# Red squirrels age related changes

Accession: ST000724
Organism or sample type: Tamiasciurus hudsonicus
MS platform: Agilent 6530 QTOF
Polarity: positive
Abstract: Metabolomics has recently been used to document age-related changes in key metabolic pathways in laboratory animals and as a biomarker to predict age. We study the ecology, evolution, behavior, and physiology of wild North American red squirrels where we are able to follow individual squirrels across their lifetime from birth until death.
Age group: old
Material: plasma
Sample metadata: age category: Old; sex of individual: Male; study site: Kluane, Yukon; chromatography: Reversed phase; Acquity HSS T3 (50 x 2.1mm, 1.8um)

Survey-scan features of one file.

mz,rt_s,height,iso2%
143.960,1097,8.2e3,-
359.218,1097,3.0e3,-
357.205,1098,6.4e3,-
341.119,1098,2.7e3,-
267.161,1100,7.1e3,-
149.060,1100,6.3e3,-
315.127,1100,3.0e3,-
111.117,1100,5.9e3,-
199.169,1100,5.4e3,-
110.009,1102,5.0e3,-
497.348,1103,3.7e3,-
519.329,1103,3.5e3,-
207.137,1103,3.4e3,-
123.004,1103,3.2e3,-
158.998,1103,1.3e4,-
183.139,1106,3.8e3,-
614.183,1107,5.6e3,-
651.146,1107,4.8e3,48
684.164,1108,4.9e3,19
674.136,1109,7.2e3,38
263.163,1109,3.3e3,-
351.216,1110,3.7e3,-
273.113,1111,4.1e3,-
550.314,1111,4.1e3,-
481.282,1111,9.6e3,-
569.212,1111,6.1e3,-
237.149,1112,1.2e4,-
469.185,1112,5.1e3,-
462.268,1112,1.5e4,12
277.143,1112,1.2e4,-
516.299,1112,9.5e3,13
560.264,1112,9.4e3,18
533.326,1112,8.9e3,-
570.218,1113,8.4e3,-
251.163,1113,3.0e3,-
335.222,1113,7.2e3,-
317.211,1113,4.0e3,-
331.227,1113,3.9e3,-
357.204,1114,1.6e4,-
285.104,1114,7.6e3,-
254.084,1114,4.9e3,-
371.221,1114,4.4e3,-
295.113,1114,4.7e3,54
137.060,1115,1.7e4,-
771.409,1115,4.3e3,18
454.244,1115,1.4e4,9
404.302,1115,9.0e3,-
313.094,1115,4.6e3,-
119.086,1115,3.7e3,-
419.206,1115,2.8e3,-
851.396,1116,1.2e4,20
302.215,1116,9.9e3,8
227.084,1116,4.6e3,-
261.185,1116,3.9e3,-
453.169,1116,3.7e3,-
535.264,1116,3.2e3,-
446.255,1116,7.8e3,-
253.177,1117,2.9e3,-
418.260,1117,2.7e3,-
525.318,1119,3.0e3,-
327.215,1120,5.2e3,-
253.147,1121,5.7e3,-
181.159,1121,2.9e3,-
199.169,1121,5.3e3,-
239.163,1121,5.0e3,-
552.257,1123,3.0e3,-
343.225,1123,3.7e3,-
211.113,1125,2.7e3,-
140.994,1125,2.9e3,-
237.151,1127,8.3e3,-
277.180,1127,4.1e3,-
367.246,1127,4.0e3,-
155.141,1127,3.0e3,-
369.193,1127,2.8e3,-
221.152,1127,2.9e3,-
291.158,1130,1.7e4,-
251.165,1130,1.2e4,-
186.985,1130,3.4e3,-
304.301,1130,1.3e4,-
296.222,1130,3.3e3,-
292.160,1130,3.0e3,-
351.215,1132,4.3e3,-
477.301,1133,1.1e4,13
357.205,1133,5.1e3,-
140.990,1133,2.9e3,-
198.186,1134,1.6e4,3
220.168,1134,9.3e3,-
243.136,1135,7.3e3,-
335.221,1136,5.2e3,-
113.964,1136,4.3e3,-
140.989,1137,3.0e3,-
580.371,1141,1.7e4,7
244.228,1141,1.7e4,-
151.148,1141,7.5e3,-
95.086,1141,7.4e3,-
246.176,1141,6.5e3,-
107.086,1141,4.4e3,-
208.206,1141,3.0e3,-
311.156,1142,1.5e4,5
144.587,1142,1.2e4,-
